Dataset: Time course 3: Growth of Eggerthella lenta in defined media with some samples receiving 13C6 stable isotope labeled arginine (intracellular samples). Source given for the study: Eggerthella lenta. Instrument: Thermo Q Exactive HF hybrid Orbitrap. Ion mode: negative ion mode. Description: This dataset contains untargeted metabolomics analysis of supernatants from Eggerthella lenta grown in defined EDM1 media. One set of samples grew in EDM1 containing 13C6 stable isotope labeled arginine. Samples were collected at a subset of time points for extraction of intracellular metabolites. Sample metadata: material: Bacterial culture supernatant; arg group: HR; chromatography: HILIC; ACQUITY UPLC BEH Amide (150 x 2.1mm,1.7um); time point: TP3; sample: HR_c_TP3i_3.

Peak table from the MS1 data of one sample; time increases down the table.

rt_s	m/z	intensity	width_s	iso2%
62	174.9263	1.6e5	5	-
62	182.9194	1.5e5	1	-
62	171.9319	1.1e5	1	-
62	165.8945	8.6e4	4	-
62	355.8498	8.4e4	1	-
62	323.8726	8.0e4	2	-
62	63.9926	7.7e4	2	-
62	193.9268	7.3e4	1	-
62	150.9345	7.0e4	2	-
62	103.9203	6.8e4	2	-
62	212.0172	6.6e4	10	-
62	249.9220	6.5e4	4	-
62	175.9246	6.1e4	4	-
62	100.9535	6.1e4	7	-
62	193.9324	5.8e4	2	-
62	379.8660	5.7e4	1	-
62	184.9151	5.6e4	1	-
62	130.9364	5.5e4	1	-
62	147.9271	5.4e4	5	-
62	149.9190	4.5e4	1	-
62	205.9233	4.4e4	1	-
62	246.8641	4.3e4	3	-
62	61.9978	3.3e4	4	-
62	141.0015	3.3e4	17	-
62	493.8192	2.8e4	3	-
62	294.8310	2.6e4	4	-
62	195.9243	2.3e4	4	-
62	179.1247	1.9e4	3	-
62	239.0926	1.1e5	2	-
62	242.8877	9.8e4	3	-
62	147.9391	9.2e4	17	-
62	239.9036	7.7e4	4	-
62	198.0329	6.9e4	2	-
62	61.9874	6.4e4	4	-
62	286.0516	6.3e4	2	-
62	202.9291	6.1e4	6	-
62	195.9061	6.0e4	4	-
62	152.0353	5.0e4	2	-
62	204.9320	4.8e4	4	-
62	320.8646	3.6e4	3	-
62	360.8813	2.8e4	16	-
62	309.8571	2.4e4	4	-
62	368.8579	2.4e4	4	-
63	233.9304	1.5e5	7	-
63	277.1447	1.5e5	2	-
63	299.2595	1.3e5	3	-
63	240.9110	1.2e5	3	-
63	414.3233	1.1e5	3	-
63	136.8632	1.1e5	3	-
63	348.8595	1.1e5	4	-
63	213.0156	8.1e4	2	-
63	168.9895	7.9e4	2	-
63	431.3134	7.8e4	2	-
63	249.1497	7.6e4	2	-
63	390.8707	7.5e4	5	-
63	188.9416	7.5e4	6	-
63	321.2108	6.7e4	4	-
63	117.0557	6.4e4	11	-
63	321.8724	6.3e4	2	-
63	365.8496	6.0e4	2	-
63	108.9357	5.5e4	8	-
63	297.1711	5.3e4	2	-
63	307.8559	5.3e4	7	-
63	174.9561	4.7e4	5	-
63	285.9089	4.6e4	3	-
63	141.0306	4.5e4	12	-
63	199.1340	4.5e4	2	-
63	212.9795	4.5e4	4	-
63	87.9254	4.1e4	4	-
63	439.1097	3.6e4	2	-
63	61.9798	3.1e4	4	-
63	84.9908	3.0e4	2	-
63	386.8420	2.5e4	3	-
63	158.9392	2.0e4	3	-
63	122.8942	1.6e4	3	-
63	302.8988	1.6e4	2	-
64	412.3073	1.5e5	3	-
64	429.2971	1.3e5	2	-
64	282.0984	8.4e4	2	-
64	298.9432	6.8e4	5	-
64	241.1084	4.1e4	4	-
64	128.0717	4.0e4	12	-
64	351.8678	3.9e4	7	-
64	445.2925	3.9e4	2	-
64	333.9996	2.9e4	3	-
64	428.3020	2.6e4	3	-
64	73.2966	1.9e4	3	-
64	73.2954	1.8e4	4	-
64	127.0401	1.0e5	3	-
64	185.0820	7.4e4	4	-
64	186.9339	4.6e4	4	-
64	241.1449	4.5e4	3	-
64	95.0251	3.2e4	11	-
64	165.0226	3.1e4	3	-
64	118.0299	3.1e4	4	-
64	221.9030	3.0e4	3	-
64	212.8848	2.4e4	3	-
64	110.9339	2.3e4	5	-
64	136.9098	2.1e4	3	-
64	326.0368	1.9e4	3	-
64	100.0041	1.9e4	5	-
64	138.8602	1.7e4	3	-
64	182.8966	1.4e4	3	-
65	163.8975	1.6e5	5	-
65	109.0295	1.2e5	5	-
65	89.0245	1.2e5	5	-
65	215.8686	1.1e5	5	-
65	118.9242	9.4e4	5	-
65	217.8657	7.4e4	3	-
65	119.9075	5.7e4	7	-
65	313.2388	4.9e4	4	-
65	168.8872	4.6e4	3	-
65	265.8513	4.0e4	3	-
65	221.8748	3.9e4	3	-
65	210.0771	3.4e4	3	-
65	207.8370	3.2e4	3	-
65	229.8745	3.0e4	3	-
65	125.8732	2.7e4	3	-
65	438.0993	2.4e4	3	-
66	407.1693	6.3e4	3	-
66	227.1292	2.7e4	4	-
66	453.2586	1.5e5	2	-
66	426.9685	1.1e5	3	-
66	423.1643	9.8e4	5	-
66	452.0821	9.0e4	3	-
66	96.9602	8.3e4	7	-
66	430.3177	6.2e4	4	-
66	279.1637	4.2e4	5	-
66	233.1548	3.1e4	10	-
67	353.2007	1.6e5	2	-
67	156.0126	1.5e5	10	-
67	87.0088	1.4e5	11	-
67	296.8337	1.4e5	2	-
67	197.9238	1.3e5	2	-
67	96.9697	1.2e5	6	-
67	102.9336	1.2e5	3	-
67	66.2886	1.1e5	2	-
67	411.0785	1.0e5	3	-
67	397.2266	9.8e4	2	-
67	239.9192	9.7e4	2	-
67	233.8903	9.4e4	2	-
67	297.9249	9.2e4	3	-
67	413.0789	8.2e4	3	-
67	365.0732	7.6e4	3	-
67	349.2056	7.5e4	2	-
67	303.9139	7.2e4	2	-
67	279.1275	6.9e4	2	-
67	307.1586	6.2e4	6	-
67	129.0194	5.7e4	6	-
67	210.8675	4.4e4	8	-
67	104.0354	3.6e4	20	-
67	73.0295	3.3e4	10	-
67	112.0041	3.0e4	5	-
67	122.0246	2.7e4	8	-
67	112.0406	2.5e4	16	-
68	429.8601	1.5e5	2	-
68	242.9137	1.4e5	2	-
68	210.0595	1.4e5	8	-
68	102.0197	1.4e5	8	-
68	393.8940	1.4e5	4	-
68	192.0667	1.4e5	6	-
68	353.8404	1.3e5	2	-
68	213.9107	1.3e5	2	-
68	325.8964	1.1e5	2	-
68	306.8625	1.1e5	2	-
68	293.8850	1.0e5	3	-
68	260.9164	8.7e4	5	-
68	233.8821	8.5e4	3	-
68	115.0400	8.1e4	8	-
68	275.8243	8.0e4	5	-
68	339.8811	7.8e4	2	-
68	213.9190	7.5e4	2	-
68	356.8450	7.5e4	2	-
68	225.0174	7.4e4	2	-
68	215.9145	6.8e4	2	-
68	281.1430	6.4e4	3	-
68	257.9089	6.0e4	2	-
68	288.8840	5.8e4	2	-
68	285.8534	5.7e4	4	-
68	123.0088	5.4e4	22	-
68	99.0088	5.1e4	10	-
68	214.9096	4.5e4	3	-
68	255.9295	4.1e4	4	-
68	337.2057	3.9e4	4	-
68	277.8214	3.7e4	4	-
68	184.0075	3.6e4	8	-
68	96.0092	3.6e4	10	-
68	156.0303	2.9e4	4	-
68	127.0148	2.6e4	6	-
68	169.0619	2.1e4	7	-
68	411.8551	1.5e5	4	-
68	283.8562	1.3e5	4	-
68	186.0020	9.8e4	6	-
68	347.8895	8.9e4	4	-
68	293.0048	8.5e4	3	-
68	202.9981	6.3e4	5	-
68	75.0088	6.2e4	9	-
68	133.0668	5.2e4	6	-
68	262.9119	4.7e4	2	-
68	343.8675	4.7e4	5	-
68	103.0401	4.6e4	11	-
68	222.8302	4.5e4	8	-
68	131.9444	4.4e4	5	-
68	119.0349	4.0e4	8	-
68	165.0558	3.9e4	6	-
68	137.0357	3.5e4	17	-
68	146.0460	3.4e4	10	-
68	110.0247	2.6e4	14	-
68	350.8891	2.6e4	2	-
69	335.8358	1.4e5	6	-
69	273.8274	1.1e5	4	-
69	197.8081	6.7e4	6	-
69	259.8164	5.5e4	6	-
69	277.9063	5.2e4	4	-
69	172.0980	3.5e4	10	-
69	261.8928	3.4e4	5	-
69	134.0472	8.3e4	17	-
69	228.0701	4.8e4	17	-
69	257.8571	3.4e4	11	-
69	272.8723	3.3e4	4	-
69	298.8899	2.6e4	3	-
69	193.9322	1.9e4	9	-
70	214.1450	1.6e5	3	-
70	255.8223	1.4e5	6	-
70	113.3245	1.0e5	6	-
70	326.9036	1.0e5	5	-
70	112.6482	9.7e4	6	-
70	318.8717	8.1e4	5	-
70	195.8110	5.7e4	6	-
70	224.8271	3.5e4	11	-
70	118.0299	2.8e4	5	-
70	417.8547	2.6e4	4	-
70	136.0404	2.3e4	4	-
71	197.9633	1.5e5	4	-
71	257.8194	1.4e5	6	-
71	275.9062	1.2e5	11	-
71	212.8814	9.1e4	3	-
71	238.8584	8.1e4	5	-
71	288.9005	7.6e4	5	-
71	290.9005	7.3e4	5	-
71	291.8989	6.0e4	5	-
71	240.8555	5.2e4	5	-
71	180.9732	5.2e4	2	-
71	91.0060	4.9e4	3	-
71	360.8577	4.4e4	4	-
71	263.8821	4.2e4	3	-
71	88.0041	3.5e4	13	-
71	179.1246	2.9e4	10	-
71	172.9579	2.6e4	8	-
71	201.9327	2.0e4	6	-
72	118.0509	1.5e5	18	-
72	191.9285	5.6e4	43	-
72	175.9813	5.5e4	12	-
72	316.9092	3.7e4	5	-
72	163.9136	3.3e4	7	-
72	284.8384	3.1e4	8	-
72	148.9428	3.0e4	9	-
72	216.8538	2.7e4	9	-
72	159.8693	2.2e4	5	-
72	165.9293	2.2e4	5	-
72	211.9147	2.2e4	8	-
72	309.8599	2.1e4	5	-
72	246.9032	2.0e4	3	-
72	126.0309	1.7e4	4	-
72	194.8558	1.7e4	5	-
72	92.9200	1.5e4	6	-
72	349.8675	1.1e5	8	-
72	180.8997	9.0e4	7	-
72	85.9997	9.0e4	9	-
72	165.0225	6.3e4	9	-
72	191.8552	6.3e4	7	-
72	170.8841	6.2e4	6	-
72	136.9098	6.1e4	8	-
72	247.8924	5.9e4	7	-
72	237.8863	5.8e4	6	-
72	174.9561	5.3e4	8	-
72	146.9723	4.2e4	5	-
72	282.8414	3.9e4	4	-
72	185.8659	3.5e4	7	-
72	205.9233	3.5e4	6	-
72	221.8748	3.1e4	7	-
72	183.8981	2.8e4	7	-
72	143.8652	2.8e4	7	-
72	194.9057	2.8e4	7	-
72	213.8834	2.7e4	5	-
72	118.9328	2.5e4	4	-
72	63.9926	2.1e4	7	-
72	317.8303	1.8e4	5	-
72	484.7902	1.8e4	4	-
72	94.9807	1.7e4	6	-
72	203.1039	1.7e4	9	-
72	74.0248	1.3e4	5	-
73	168.8871	1.6e5	6	-
73	239.9037	1.5e5	6	-
73	163.9288	1.4e5	6	-
73	240.9023	1.0e5	6	-
73	114.9341	1.0e5	7	-
73	212.8849	9.8e4	4	-
73	136.8631	8.8e4	6	-
73	341.2701	5.5e4	2	-
73	141.8681	5.0e4	6	-
73	386.8415	5.0e4	8	-
73	122.8941	4.8e4	6	-
73	186.8977	4.6e4	5	-
73	160.8421	4.3e4	7	-
73	123.9020	3.5e4	5	-
73	353.8491	3.5e4	3	-
73	244.8971	3.2e4	8	-
73	199.8870	3.1e4	4	-
73	228.9047	3.1e4	8	-
73	87.9254	2.9e4	43	-
73	315.8337	2.8e4	6	-
73	182.8967	2.8e4	6	-
73	185.9476	2.3e4	9	-
73	60.4752	2.0e4	4	-
73	355.8499	2.0e4	3	-
73	339.8387	1.9e4	6	-
73	124.8911	1.8e4	3	-
73	204.9322	1.7e4	6	-
73	66.0097	1.7e4	6	-
73	165.9091	1.6e4	3	-
73	274.8590	1.5e4	6	-
73	196.0252	3.7e4	3	-
73	340.8362	3.2e4	5	-
73	221.9030	2.5e4	6	-
73	206.9219	1.9e4	6	-
73	364.8743	1.9e4	3	-
73	60.4761	1.8e4	4	-
73	232.7641	1.8e4	7	-
73	157.0869	1.7e4	5	-
73	188.8948	1.5e4	3	-
73	341.8364	1.5e4	4	-
74	61.9790	6.0e4	6	-
74	190.8819	4.8e4	14	-
74	199.0977	4.2e4	3	-
74	321.8723	4.0e4	6	-
74	334.8639	3.1e4	6	-
74	227.1291	2.7e4	3	-
74	98.9069	1.9e4	7	-
74	324.8464	1.4e4	3	-
75	105.9895	1.6e5	9	-
75	197.8899	7.0e4	6	-
75	103.9203	6.3e4	6	-
75	366.8575	5.6e4	9	-
75	61.9797	5.4e4	6	-
75	159.8868	5.3e4	5	-
75	161.8847	4.2e4	5	-
75	180.9191	4.0e4	4	-
75	143.0714	3.6e4	3	-
75	153.9001	2.9e4	4	-
75	285.9087	2.7e4	7	-
75	202.9292	2.5e4	5	-
75	231.8700	2.5e4	6	-
75	235.9086	2.4e4	5	-
75	182.9195	2.2e4	4	-
75	185.8959	2.2e4	5	-
75	201.1498	2.0e4	3	-
75	246.8642	1.7e4	5	-
75	238.9159	1.6e4	3	-
75	222.9136	1.4e4	3	-
75	159.1028	1.3e5	4	-
75	185.0821	1.3e5	3	-
75	187.1340	7.7e4	2	-
75	197.0822	5.9e4	3	-
75	230.9668	5.7e4	23	-
75	203.9369	5.4e4	9	-
75	171.1027	3.5e4	3	-
75	148.0438	3.2e4	11	-
75	98.9492	3.0e4	7	-
75	157.9313	2.7e4	9	-
75	294.8309	2.4e4	4	-
75	391.8715	2.0e4	6	-
75	239.1292	1.9e4	5	-
75	193.9268	1.5e4	7	-
76	85.0296	1.4e5	2	-
76	212.1323	5.2e4	27	-
76	114.0560	3.1e4	5	-
76	237.9032	2.6e4	7	-
76	122.0329	2.4e4	11	-
77	212.8817	1.4e5	9	-
77	103.9765	2.9e4	3	-
77	61.9897	2.6e4	7	-
77	262.9119	2.1e4	8	-
77	270.2077	5.7e4	3	-
77	202.9981	4.5e4	14	-
77	98.9392	4.3e4	16	-
77	102.9335	4.3e4	7	-
77	317.9298	3.1e4	9	-
77	214.9259	2.0e4	3	-
77	272.8722	1.5e4	3	-
78	145.0870	1.3e5	3	-
78	145.9236	7.2e4	5	-
78	297.1533	5.8e4	3	-
78	260.9164	5.2e4	7	-
78	283.8561	5.1e4	9	-
78	180.9731	5.0e4	8	-
78	417.8550	4.9e4	9	-
78	242.9140	3.8e4	9	-
78	404.8467	3.6e4	3	-
78	285.8533	3.5e4	3	-
